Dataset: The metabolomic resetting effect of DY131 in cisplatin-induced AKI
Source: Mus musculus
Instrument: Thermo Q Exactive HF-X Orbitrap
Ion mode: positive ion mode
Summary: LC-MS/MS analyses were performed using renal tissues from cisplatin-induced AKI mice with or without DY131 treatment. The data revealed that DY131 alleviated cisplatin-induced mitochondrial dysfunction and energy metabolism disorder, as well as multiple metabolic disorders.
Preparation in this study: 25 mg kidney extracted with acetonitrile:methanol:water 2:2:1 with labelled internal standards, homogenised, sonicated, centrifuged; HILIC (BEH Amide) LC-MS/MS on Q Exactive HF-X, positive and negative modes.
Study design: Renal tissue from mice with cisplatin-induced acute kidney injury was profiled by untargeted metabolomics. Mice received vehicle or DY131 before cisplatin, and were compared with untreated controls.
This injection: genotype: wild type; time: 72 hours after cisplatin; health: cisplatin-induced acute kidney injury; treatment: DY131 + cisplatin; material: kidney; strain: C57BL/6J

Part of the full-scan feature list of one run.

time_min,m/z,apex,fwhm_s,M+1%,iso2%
4.01,804.5,2.7e6,8,37,-
4.01,559.1,7.2e5,10,29,-
4.03,782.5,3.7e6,8,34,-
4.03,805.0,2.2e6,8,21,-
4.03,826.5,2.2e6,10,39,-
4.03,141.1,1.4e6,19,-,-
4.03,240.1,1.3e6,5,16,-
4.03,528.0,4.5e5,8,-,-
4.04,291.1,2.1e6,12,8,-
4.04,307.0,1.8e6,14,13,8
4.04,827.0,1.7e6,10,19,-
4.04,557.3,1.0e6,15,-,-
4.04,542.3,9.2e5,10,14,-
4.04,542.7,7.9e5,9,-,-
4.04,527.7,5.3e5,15,23,-
4.06,557.0,1.3e6,10,14,-
4.06,848.5,1.1e6,17,42,-
4.06,572.4,4.8e5,16,-,-
4.06,557.7,4.6e5,16,-,-
4.09,571.7,1.1e6,16,15,-
4.11,849.0,9.1e5,17,-,-
4.11,572.0,8.4e5,15,-,-
4.12,586.4,9.2e5,16,18,-
4.12,870.5,8.2e5,16,39,-
4.12,871.0,6.2e5,16,22,-
4.14,586.7,7.9e5,16,-,-
4.14,892.5,5.3e5,14,53,-
4.14,893.0,4.3e5,14,24,-
4.15,146.0,4.4e6,9,4,4
4.15,556.4,8.1e5,4,-,-
4.15,601.0,8.0e5,15,20,-
4.15,601.4,7.6e5,15,-,-
4.18,616.0,6.1e5,13,-,-
4.18,630.4,4.7e5,15,26,-
4.18,191.0,4.5e5,6,8,-
4.20,260.2,5.3e5,4,17,-
4.21,152.1,2.5e6,5,5,-
4.21,158.1,1.1e6,15,-,-
4.21,220.1,7.4e5,4,-,-
4.21,174.0,4.5e5,5,-,-
4.26,222.1,9.0e5,26,-,-
4.27,134.0,7.5e5,11,-,-
4.27,316.2,6.0e5,4,17,-
4.29,615.7,7.6e5,14,-,-
4.29,630.7,5.1e5,15,-,-
4.34,144.1,2.0e6,19,-,-
4.35,546.3,8.3e5,5,28,-
4.35,355.1,4.3e5,5,-,-
4.37,112.1,8.6e6,24,4,-
4.37,244.1,9.1e5,5,9,-
4.38,385.3,4.6e5,5,30,-
4.40,361.3,2.4e6,5,23,7
4.40,188.1,7.8e5,5,9,-
4.40,621.3,5.4e5,5,37,-
4.41,126.1,5.6e5,4,-,-
4.43,122.1,7.0e5,19,-,-
4.45,223.1,4.7e5,24,-,-
4.46,127.1,5.5e6,9,-,-
4.46,526.3,1.4e6,5,27,-
4.48,246.2,2.0e6,5,10,2
4.49,99.1,6.7e5,22,-,-
4.56,104.1,9.9e5,6,-,-
4.56,583.3,6.3e5,4,32,-
4.56,341.3,5.4e5,4,20,-
4.56,601.3,4.2e5,4,29,28
4.57,723.4,4.4e5,12,-,-
4.60,302.2,4.4e5,4,13,-
4.62,752.8,4.2e5,13,-,-
4.65,89.0,1.8e6,11,-,-
4.70,752.4,4.4e5,13,-,-
4.71,232.2,4.7e6,5,11,1
4.71,796.8,5.5e5,11,43,-
4.71,767.5,4.6e5,11,72,-
4.71,781.8,4.3e5,13,38,-
4.73,782.1,5.0e5,13,50,-
4.73,826.2,4.4e5,9,-,-
4.74,166.1,2.5e7,6,9,-
4.74,120.1,1.4e7,6,8,-
4.74,103.1,1.2e6,6,-,-
4.74,118.1,6.3e5,6,-,-
4.74,251.1,6.3e5,6,16,-
4.76,811.5,5.5e5,10,75,-
4.76,193.0,4.7e5,12,15,-
4.77,152.1,1.5e7,4,5,-
4.77,284.1,8.7e6,4,10,-
4.77,188.1,2.0e6,5,11,-
4.77,205.1,1.9e6,5,-,-
4.80,132.1,4.3e7,5,6,-
4.80,86.1,7.7e6,5,6,-
4.80,135.1,2.1e6,5,-,-
4.80,220.1,1.1e6,5,-,-
4.80,306.1,1.0e6,6,-,-
4.80,322.1,9.9e5,5,-,-
4.80,173.1,7.8e5,5,-,-
4.85,207.2,7.2e6,4,10,-
4.86,104.1,4.4e8,6,5,-
4.86,103.8,1.1e6,5,-,-
4.89,221.2,2.1e7,4,10,-
4.91,118.1,9.6e7,5,5,-
4.91,235.2,2.1e6,4,-,-
4.91,140.1,9.1e5,5,-,-
4.91,127.1,6.5e5,5,-,-
4.92,156.0,4.5e5,5,-,-
4.99,132.1,2.3e7,6,6,-
5.00,86.1,5.8e6,6,5,-
5.05,222.1,1.7e6,22,9,-
5.06,218.1,6.8e6,4,9,-
5.06,181.0,5.6e6,22,5,7
5.06,130.1,1.7e6,15,5,-
5.06,165.1,1.3e6,22,-,-
5.08,282.1,2.6e6,4,10,-
5.14,136.1,3.0e6,12,-,-
5.16,150.1,8.7e6,5,5,4
5.16,133.0,1.7e6,5,8,-
5.23,162.1,6.2e6,7,6,-
5.23,116.1,4.5e5,8,-,-
5.25,120.1,6.0e7,8,5,-
5.25,102.1,8.1e6,5,4,-
5.26,176.2,5.9e5,5,-,-
5.28,125.6,6.6e5,4,-,-
5.28,246.0,5.7e5,7,-,-
5.29,126.0,2.9e8,4,2,4
5.29,167.0,3.0e7,4,4,4
5.29,251.0,2.4e7,4,4,8
5.29,137.1,1.6e7,5,6,-
5.29,501.1,5.2e6,4,11,14
5.29,143.0,5.0e6,4,-,-
5.29,626.1,3.8e6,4,16,28
5.29,376.1,2.4e6,4,-,-
5.29,108.0,2.2e6,4,-,-
5.29,751.1,1.8e6,4,26,-
5.29,876.1,1.5e6,4,29,-
5.29,276.1,7.3e5,4,-,-
5.29,878.1,5.4e5,4,-,-
5.29,1001.1,4.8e5,4,-,-
5.29,270.0,4.6e5,5,-,-
5.29,1018.1,4.2e5,4,-,-
5.31,187.0,5.9e5,6,-,-
5.31,113.0,5.2e5,6,-,-
5.36,395.0,5.1e5,8,32,-
5.36,414.0,4.5e5,10,-,-
5.37,212.1,1.4e6,4,9,-
5.40,118.1,2.1e7,6,5,-
5.40,229.2,2.1e6,4,10,6
5.40,203.1,1.8e6,5,-,-
5.40,244.1,5.4e5,4,-,-
5.40,72.1,4.2e5,6,-,-
5.43,141.1,3.2e6,4,5,-
5.43,95.1,4.6e5,4,-,-
5.45,182.1,5.8e6,6,9,-
5.46,204.1,8.0e7,4,10,1
5.46,262.2,2.4e6,5,-,-
5.46,85.0,1.4e6,4,-,-
5.46,241.2,5.9e5,6,-,-
5.51,130.1,1.3e6,5,-,-
5.51,188.1,7.3e5,10,-,-
5.51,184.1,5.6e5,5,-,-
5.52,116.1,4.7e7,4,5,-
5.57,192.0,2.8e6,4,-,-
5.59,84.9,3.0e6,6,-,-
5.60,332.9,2.8e7,3,10,-
5.60,182.9,5.0e5,6,-,-
5.62,94.9,6.8e6,9,-,-
5.62,726.8,1.3e6,5,-,-
5.62,86.9,1.1e6,7,-,-
5.62,434.9,5.5e5,5,-,-
5.62,80.0,5.1e5,6,-,-
5.63,136.9,1.0e8,5,2,16
5.63,234.9,5.5e7,5,4,22
5.63,176.9,2.1e7,8,1,20
5.63,334.9,1.2e7,5,6,11
5.63,430.9,9.0e6,5,8,-
5.63,528.8,8.9e6,5,13,-
5.63,626.8,8.0e6,5,14,-
5.63,628.8,4.0e6,5,15,20
5.63,530.8,3.8e6,5,12,18
5.63,432.9,3.2e6,5,-,-
5.63,290.9,2.4e6,6,4,25
5.63,724.8,2.4e6,5,17,-
5.63,372.8,1.6e6,6,-,-
5.63,822.8,1.6e6,5,-,-
5.63,666.8,1.2e6,5,-,-
5.63,764.7,1.1e6,5,-,-
5.63,824.8,1.1e6,5,-,-
5.63,920.8,9.5e5,5,27,-
5.63,470.8,8.9e5,6,-,-
5.63,922.8,8.9e5,5,-,-
5.63,238.9,8.7e5,5,-,-
5.63,862.7,8.5e5,5,28,-
5.63,668.8,6.6e5,5,-,-
5.63,766.7,6.5e5,5,21,29
5.63,374.8,6.2e5,6,-,-
5.63,568.8,5.9e5,6,-,-
5.63,140.9,5.9e5,5,-,-
5.63,864.7,5.8e5,5,25,-
5.63,960.7,4.9e5,5,-,-
5.63,486.8,4.7e5,6,-,-
5.63,192.9,4.3e5,6,-,-
5.65,96.9,9.8e5,9,-,-
5.69,286.1,1.6e6,4,-,-
5.69,102.1,9.6e5,12,-,-
5.72,248.1,1.5e7,4,12,1
5.72,120.1,5.4e6,15,5,-
5.75,218.1,5.7e6,4,10,-
5.77,204.1,1.0e6,7,-,-
5.79,130.1,7.0e5,29,-,-
5.82,205.1,2.0e6,4,7,4
5.82,181.0,1.5e6,29,-,-
5.83,230.1,6.2e5,4,9,-
5.85,104.1,7.6e6,9,4,-
5.85,151.1,2.0e6,5,6,-
5.85,118.1,7.5e5,28,-,-
5.87,76.1,2.2e6,6,3,-
5.87,160.2,9.7e5,5,-,-
5.88,85.1,2.7e6,5,-,-
5.90,245.1,3.5e6,5,9,3
5.90,283.1,1.1e6,5,9,9
5.90,184.1,8.7e5,5,9,-
5.90,148.0,5.2e5,13,7,-
5.90,201.1,4.5e5,4,9,-
5.93,187.1,1.3e6,4,8,-
5.95,126.1,2.5e6,7,-,-
5.95,132.1,6.3e5,5,16,-
5.95,109.1,6.1e5,7,-,-
5.96,160.1,4.3e5,13,-,-
6.03,129.1,5.8e5,4,-,-
6.06,198.1,5.1e5,7,5,25
6.07,110.0,2.3e6,4,-,-
6.07,360.2,5.8e5,3,17,-
6.09,104.1,3.7e6,12,5,-
6.09,174.1,5.1e5,11,11,-
6.09,111.1,4.7e5,16,-,-
6.11,260.1,1.2e6,3,10,-
6.11,192.1,5.2e5,6,-,-
6.11,469.1,5.1e5,4,-,-
6.12,90.1,1.2e7,5,3,-
6.12,247.1,1.7e6,4,-,-
6.12,275.2,6.4e5,5,16,-
6.14,265.1,2.3e6,6,-,-
6.14,122.1,1.6e6,5,-,-
6.14,144.0,5.6e5,6,-,-
6.15,132.1,2.1e8,5,4,2
6.15,263.1,6.4e6,3,-,-
6.17,136.0,2.2e7,3,-,-
6.17,285.1,4.1e6,4,-,-
6.17,307.1,2.0e6,3,-,-
6.17,114.1,1.2e6,5,-,-
6.18,154.1,5.6e7,4,4,-
6.18,176.0,3.3e7,4,6,-
6.18,258.0,4.5e6,5,-,-
6.18,329.1,2.3e6,3,-,-
6.18,216.0,1.5e6,4,-,-
6.18,170.0,1.2e6,5,-,-
6.18,364.0,1.1e6,3,-,-
6.18,195.1,1.0e6,4,-,-
6.18,298.0,7.6e5,4,-,-
6.18,446.0,6.8e5,5,-,-
6.18,482.1,6.5e5,5,-,-
6.18,282.0,5.7e5,3,-,-
6.20,105.0,5.5e7,4,2,-
6.20,269.0,4.9e7,4,6,1
6.20,187.0,4.4e7,4,4,-
6.20,129.0,2.7e7,4,-,-
6.20,146.0,1.1e7,4,3,-
6.20,351.0,8.9e6,4,8,-
6.20,293.0,7.5e6,4,-,-
6.20,227.0,6.9e6,4,16,-
6.20,433.0,6.7e6,4,-,-
6.20,515.0,4.0e6,4,-,-
6.20,375.0,3.1e6,4,-,-
6.20,539.0,2.1e6,3,-,-
6.20,457.0,1.9e6,4,-,-
6.20,333.0,9.9e5,4,-,-
6.20,398.9,8.6e5,4,-,-
6.20,480.9,7.4e5,4,-,-
6.20,562.9,6.4e5,3,-,-
6.20,497.0,5.1e5,4,-,-
6.21,184.1,3.0e7,4,6,-
6.21,250.9,2.2e6,4,-,-
6.21,266.1,2.2e6,5,-,-
6.21,316.9,1.1e6,4,-,-
6.21,125.0,6.0e5,3,-,-
6.21,211.0,4.5e5,4,-,-
6.23,234.9,7.8e5,5,-,-
6.23,274.9,6.8e5,5,-,-
6.23,169.0,5.4e5,8,-,-
6.24,162.1,1.6e8,5,7,1
6.24,102.1,7.2e5,8,-,-
6.24,103.0,4.3e5,5,-,-
6.27,118.1,2.0e6,4,-,-
6.27,261.1,6.0e5,4,-,-
6.29,120.1,2.9e6,11,5,-
6.29,204.1,5.6e5,4,-,-
6.30,132.1,1.3e7,8,-,-
6.30,181.0,8.8e5,46,-,-
6.32,144.1,8.5e5,4,-,-
6.34,146.1,1.3e6,5,-,-
6.35,175.1,4.2e5,5,-,-
6.35,407.2,4.2e5,4,-,-
6.37,129.1,4.1e6,5,-,-
6.37,362.2,5.3e5,4,18,-
6.41,117.1,1.7e7,4,-,-
6.41,99.1,2.4e6,4,5,-
6.41,244.1,6.0e5,4,-,-
6.41,174.1,4.9e5,24,-,-
6.45,90.1,4.8e6,5,9,-
6.45,123.1,2.1e6,12,-,-
6.45,255.1,9.0e5,9,-,-
6.48,241.1,1.2e6,4,8,-
6.48,263.1,6.5e5,4,7,-
6.49,148.0,1.7e6,7,-,-
6.49,229.2,1.5e6,5,13,-
6.51,136.1,2.5e6,27,-,-
6.51,393.2,1.2e6,4,14,-
6.51,406.1,4.3e5,5,18,-
6.53,217.1,9.3e5,4,7,-
6.53,111.1,5.2e5,25,-,-
6.54,87.0,1.7e6,3,-,-
6.54,228.1,7.8e5,9,-,-
6.56,104.1,8.9e6,4,4,-
6.56,86.1,2.1e6,4,-,-
6.57,258.1,5.3e5,4,-,-
6.57,360.2,5.0e5,4,19,-
6.57,231.2,4.8e5,5,-,-
6.57,110.1,4.4e5,4,-,-
6.59,147.1,5.1e7,6,5,-
6.59,130.0,2.9e7,6,5,-
6.59,169.1,4.1e6,6,-,-
6.59,171.1,3.1e6,6,6,-
6.59,185.0,1.4e6,6,-,-
6.59,316.2,1.2e6,6,14,-
6.59,101.1,8.9e5,7,-,-
6.59,318.2,8.1e5,4,-,-
6.59,191.0,6.7e5,6,-,-
6.60,244.1,1.0e6,4,-,-
6.60,261.1,1.0e6,5,-,-
6.60,283.1,9.5e5,5,-,-
6.60,299.1,6.9e5,5,-,-
6.62,199.0,4.3e5,4,-,-
6.63,146.1,2.0e7,4,-,-
6.65,106.0,1.3e6,7,-,-
6.65,228.1,1.0e6,7,-,-
6.66,176.1,4.9e6,5,8,-
6.68,133.1,2.5e6,6,4,-
6.71,304.2,4.7e7,4,15,2
6.71,170.1,2.4e6,6,-,-
6.73,371.1,6.6e5,4,-,-
6.74,160.1,1.6e8,5,8,-
6.79,258.1,3.0e8,5,0,1
6.79,259.1,2.6e7,5,14,-
6.79,515.2,2.2e7,5,19,4
6.79,104.1,9.1e6,6,4,-
6.79,184.1,3.5e6,5,-,-
6.79,537.2,2.5e6,5,20,-
6.79,794.3,9.4e5,4,-,-
6.79,125.0,9.3e5,5,-,-
6.79,553.2,4.7e5,5,-,-
6.80,226.1,4.8e6,5,8,-
6.80,283.0,7.3e5,6,-,-
6.80,257.0,6.7e5,5,-,-
6.80,221.0,5.0e5,6,-,-
6.82,280.1,7.9e6,6,7,-
6.82,296.1,2.2e6,7,-,-
6.82,336.1,7.7e5,5,-,-
6.83,189.1,1.5e6,4,18,-
6.83,195.1,8.4e5,4,-,-
6.83,132.1,8.3e5,24,-,-
6.85,147.1,3.4e6,6,-,-
6.85,302.2,2.1e6,4,16,-
6.85,288.1,6.9e5,5,-,-
6.86,334.2,2.7e6,4,-,-
6.86,203.1,2.2e6,3,-,-
6.86,244.1,1.3e6,3,-,-
6.88,248.1,4.4e6,4,9,-
6.89,255.1,2.3e6,5,9,-
6.89,332.2,2.0e6,5,18,-
6.89,176.1,1.2e6,5,-,-
6.89,159.1,7.6e5,5,-,-
6.91,216.1,1.6e7,4,6,1
6.91,238.0,1.1e6,5,-,-
6.91,198.1,7.3e5,4,7,7
6.91,431.1,5.1e5,4,-,-
6.92,186.1,5.1e5,5,9,-
6.95,290.2,3.9e7,4,14,-
6.98,148.1,1.4e8,4,5,1
6.98,130.0,2.8e7,4,5,-
6.98,102.1,6.9e6,4,4,-
6.98,171.1,3.1e6,4,-,-
6.98,154.1,1.1e6,4,-,-
6.98,85.0,6.9e5,4,-,-
7.00,786.2,1.3e6,4,37,-
7.01,170.1,1.2e7,42,-,-
7.03,276.1,2.7e7,4,12,1
7.03,262.1,2.4e6,4,-,-
7.03,175.1,1.5e6,5,-,-
7.05,304.2,8.0e5,4,-,-
7.06,174.1,1.4e6,5,-,-
7.08,334.2,1.4e7,4,16,2
7.11,156.1,7.1e6,31,6,-
7.11,124.1,1.8e6,42,-,-
